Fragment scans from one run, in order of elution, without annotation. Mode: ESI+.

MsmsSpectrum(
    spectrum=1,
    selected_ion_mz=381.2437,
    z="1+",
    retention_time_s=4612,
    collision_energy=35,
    mz=[335.1203, 340.2439, 363.3569, 372.1308],
    intensity=[770, 638, 10000, 1123]
)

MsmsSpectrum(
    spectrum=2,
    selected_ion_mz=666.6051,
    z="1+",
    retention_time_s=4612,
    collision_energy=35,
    mz=[312.3522, 329.2598, 371.7414, 409.4429, 412.5062, 525.8770, 564.3312, 613.3360, 629.2534, 636.4648, 642.9756, 648.0598, 653.2119, 654.4178],
    intensity=[2939, 2942, 3433, 2693, 2944, 2195, 2937, 3928, 3188, 2192, 2952, 10000, 2197, 2695]
)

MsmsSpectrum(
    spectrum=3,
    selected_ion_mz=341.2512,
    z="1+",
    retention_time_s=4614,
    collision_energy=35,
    mz=[121.0110, 135.0862, 147.0337, 247.2917, 305.3648, 323.3227],
    intensity=[340, 380, 302, 443, 326, 10000]
)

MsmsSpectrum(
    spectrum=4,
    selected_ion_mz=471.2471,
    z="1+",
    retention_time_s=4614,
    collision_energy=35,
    mz=[176.8722, 217.9452, 384.1350, 412.1887, 424.8323, 430.2373, 447.0854, 448.0523, 453.4535],
    intensity=[804, 5171, 1318, 301, 706, 10000, 913, 826, 1729]
)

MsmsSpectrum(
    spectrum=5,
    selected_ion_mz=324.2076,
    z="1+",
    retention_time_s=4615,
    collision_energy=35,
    mz=[212.0788, 268.1270],
    intensity=[339, 10000]
)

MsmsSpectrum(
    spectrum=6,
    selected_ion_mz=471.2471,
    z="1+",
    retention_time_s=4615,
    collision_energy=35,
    mz=[177.1650, 218.0077, 218.9048, 282.0979, 413.1464, 426.3618, 430.8431, 435.4915, 448.3169, 450.9272, 453.6952, 454.5227, 455.1631, 462.7399],
    intensity=[471, 2491, 1306, 607, 538, 637, 10000, 405, 472, 673, 860, 1010, 414, 544]
)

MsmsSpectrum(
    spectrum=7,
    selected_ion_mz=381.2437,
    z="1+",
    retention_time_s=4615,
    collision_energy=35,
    mz=[335.2639, 363.3324],
    intensity=[312, 10000]
)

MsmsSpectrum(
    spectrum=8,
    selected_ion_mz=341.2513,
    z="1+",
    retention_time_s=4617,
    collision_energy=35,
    mz=[121.0651, 135.1131, 247.2959, 323.2338],
    intensity=[320, 332, 527, 10000]
)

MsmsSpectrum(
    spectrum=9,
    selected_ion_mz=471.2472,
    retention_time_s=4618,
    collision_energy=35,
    mz=[176.9716, 217.9509, 368.3391, 384.3585, 411.3548, 430.1622, 447.1484, 447.8045, 453.2141, 462.5441],
    intensity=[1311, 6104, 476, 326, 335, 10000, 776, 1895, 984, 410]
)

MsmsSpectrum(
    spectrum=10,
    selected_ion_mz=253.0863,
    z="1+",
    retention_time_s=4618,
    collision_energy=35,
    mz=[128.9771, 146.8356, 150.9938, 169.0886, 174.9590, 176.9331, 179.0166, 183.0556, 195.0819, 197.1081, 211.1516, 225.1090, 235.1885, 238.0816],
    intensity=[989, 580, 10000, 424, 1132, 689, 792, 407, 479, 598, 543, 1781, 2800, 2412]
)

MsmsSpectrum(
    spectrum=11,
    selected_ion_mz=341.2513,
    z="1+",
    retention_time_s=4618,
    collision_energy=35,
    mz=[307.3528, 325.2156],
    intensity=[416, 10000]
)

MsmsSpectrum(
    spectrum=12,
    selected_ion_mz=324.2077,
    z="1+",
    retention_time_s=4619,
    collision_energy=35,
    mz=[212.1317, 268.2269],
    intensity=[311, 10000]
)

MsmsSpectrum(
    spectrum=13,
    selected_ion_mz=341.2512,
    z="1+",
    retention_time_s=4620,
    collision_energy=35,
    mz=[121.0841, 247.2541, 323.3095],
    intensity=[323, 611, 10000]
)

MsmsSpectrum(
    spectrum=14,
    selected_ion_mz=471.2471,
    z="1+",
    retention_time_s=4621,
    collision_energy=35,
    mz=[176.8597, 217.9604, 233.9151, 430.1756, 447.8518, 453.4128, 461.9208],
    intensity=[441, 4509, 304, 10000, 1837, 1191, 324]
)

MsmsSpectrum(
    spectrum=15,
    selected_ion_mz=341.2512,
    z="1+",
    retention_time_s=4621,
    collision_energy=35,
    mz=[307.3515, 325.2591],
    intensity=[369, 10000]
)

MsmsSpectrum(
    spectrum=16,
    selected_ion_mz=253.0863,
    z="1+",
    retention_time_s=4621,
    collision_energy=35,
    mz=[103.0205, 128.8449, 151.0091, 169.0266, 177.0028, 179.0726, 195.1634, 197.1603, 211.1459, 225.1821, 235.2022, 238.1918],
    intensity=[373, 850, 10000, 320, 716, 589, 319, 478, 587, 1204, 2600, 1081]
)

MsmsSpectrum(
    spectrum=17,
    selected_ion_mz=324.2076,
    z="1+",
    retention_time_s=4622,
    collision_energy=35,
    mz=[212.0652, 268.1365],
    intensity=[368, 10000]
)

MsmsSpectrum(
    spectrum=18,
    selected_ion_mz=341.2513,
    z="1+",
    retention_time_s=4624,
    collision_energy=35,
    mz=[314.3736, 325.3010],
    intensity=[640, 10000]
)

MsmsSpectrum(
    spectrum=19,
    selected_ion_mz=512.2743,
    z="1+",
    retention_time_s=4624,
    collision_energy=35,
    mz=[239.0941, 248.8083, 251.0036, 386.0580, 449.0856, 453.3699, 466.2897, 476.4598, 477.1815, 493.4728, 494.4927, 495.4252, 497.2981, 500.4859],
    intensity=[1284, 1423, 2108, 1851, 3691, 1283, 4858, 1707, 2277, 3218, 10000, 1144, 1431, 2600]
)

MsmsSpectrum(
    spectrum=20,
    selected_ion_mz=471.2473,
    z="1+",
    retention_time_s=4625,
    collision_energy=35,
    mz=[218.0636, 218.8673, 245.2921, 275.8307, 371.1368, 385.6570, 410.3340, 426.0554, 430.2817, 431.0672, 447.7491, 453.6933, 454.4087, 457.1836],
    intensity=[4407, 2090, 493, 507, 506, 826, 462, 1162, 3425, 10000, 598, 1910, 1282, 553]
)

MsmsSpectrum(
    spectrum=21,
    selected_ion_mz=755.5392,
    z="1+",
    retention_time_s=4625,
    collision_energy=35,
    mz=[271.8772, 351.0365, 488.4109, 593.6412, 611.5838, 658.3796, 665.1314, 708.3727, 714.4213, 719.4924, 737.4016, 738.5218, 739.3600, 745.7762],
    intensity=[2908, 1998, 2068, 2715, 2311, 1841, 4397, 2150, 1816, 2952, 10000, 2156, 1998, 4546]
)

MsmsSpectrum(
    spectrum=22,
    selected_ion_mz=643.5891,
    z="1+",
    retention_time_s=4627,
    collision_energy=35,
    mz=[249.2930, 355.3409, 401.1622, 487.1301, 497.2509, 505.9249, 562.1745, 563.5638, 597.7891, 599.2923, 602.0419, 624.6514, 625.4299, 626.5422],
    intensity=[1416, 1736, 1205, 2216, 984, 1202, 1421, 1249, 1417, 1310, 2944, 2081, 10000, 1632]
)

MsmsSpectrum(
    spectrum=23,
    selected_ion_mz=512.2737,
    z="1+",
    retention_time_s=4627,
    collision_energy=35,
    mz=[417.8253, 450.0847, 471.0818, 473.5727, 487.3721, 488.9382],
    intensity=[8335, 4307, 10000, 2637, 2590, 8276]
)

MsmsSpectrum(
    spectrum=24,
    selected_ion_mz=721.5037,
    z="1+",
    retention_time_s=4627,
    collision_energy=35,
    mz=[472.6923, 490.3215, 539.4749, 549.4684, 555.0317, 561.7847, 619.2394, 658.2466, 667.3796, 677.5439, 685.5978, 701.3895, 705.3250, 708.8813],
    intensity=[3774, 5645, 5146, 5264, 3403, 4895, 4150, 5645, 5249, 4880, 3401, 4519, 3848, 10000]
)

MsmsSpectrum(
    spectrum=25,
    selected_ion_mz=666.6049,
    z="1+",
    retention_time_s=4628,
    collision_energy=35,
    mz=[313.3795, 335.0305, 455.6999, 490.1709, 581.8231, 584.5177, 601.5111, 605.9973, 612.2066, 647.7036, 648.4785, 651.4999, 656.1052, 658.3217],
    intensity=[1322, 1087, 3113, 644, 792, 1343, 1610, 643, 1023, 3071, 10000, 898, 1980, 1390]
)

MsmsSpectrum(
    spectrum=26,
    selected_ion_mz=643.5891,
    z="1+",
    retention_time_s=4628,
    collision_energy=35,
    mz=[294.9779, 374.2360, 426.2578, 488.1085, 542.8889, 564.3762, 568.3671, 572.8378, 582.1995, 587.6702, 600.6407, 624.2565, 625.8049],
    intensity=[1731, 3716, 4006, 4001, 8442, 4561, 3716, 10000, 3354, 4854, 5610, 3149, 2866]
)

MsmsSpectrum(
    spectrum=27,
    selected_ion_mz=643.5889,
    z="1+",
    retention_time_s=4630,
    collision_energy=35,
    mz=[228.1351, 281.3517, 425.5131, 499.4281, 517.6758, 529.4797, 568.8355, 576.3198, 581.5465, 599.1176, 601.1082, 625.6635, 627.0460, 634.7386],
    intensity=[2483, 2903, 2108, 1550, 1550, 1410, 1707, 2108, 1965, 2383, 3513, 10000, 1929, 3083]
)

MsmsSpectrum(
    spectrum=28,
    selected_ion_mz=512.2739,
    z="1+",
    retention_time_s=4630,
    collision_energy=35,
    mz=[217.2141, 365.4151, 396.1580, 400.4739, 448.6615, 466.7650, 473.2715, 484.3234, 488.4691, 493.5812, 494.4245, 495.4385, 503.2268],
    intensity=[6812, 3201, 2399, 2666, 3994, 2942, 3484, 2664, 4253, 6123, 10000, 4456, 4121]
)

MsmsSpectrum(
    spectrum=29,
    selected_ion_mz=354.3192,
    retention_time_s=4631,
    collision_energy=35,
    mz=[295.2049, 313.2247, 331.0974, 336.2418],
    intensity=[724, 10000, 5835, 1793]
)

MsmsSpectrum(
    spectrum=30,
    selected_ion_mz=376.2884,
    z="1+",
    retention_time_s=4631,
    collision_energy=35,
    mz=[187.0281, 195.0478, 282.3383, 312.3112, 321.0895, 327.2976, 332.1618, 334.8641, 339.9964, 341.2558, 357.9883, 358.8527, 359.7592, 366.8833],
    intensity=[1913, 2161, 2335, 1494, 1385, 10000, 1489, 4109, 1174, 3289, 9570, 8486, 1174, 6992]
)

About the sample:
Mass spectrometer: LTQ-FT (Thermo Fisher Scientific)
Sample: a blank or control run
Title: LC-MS analysis of parsley
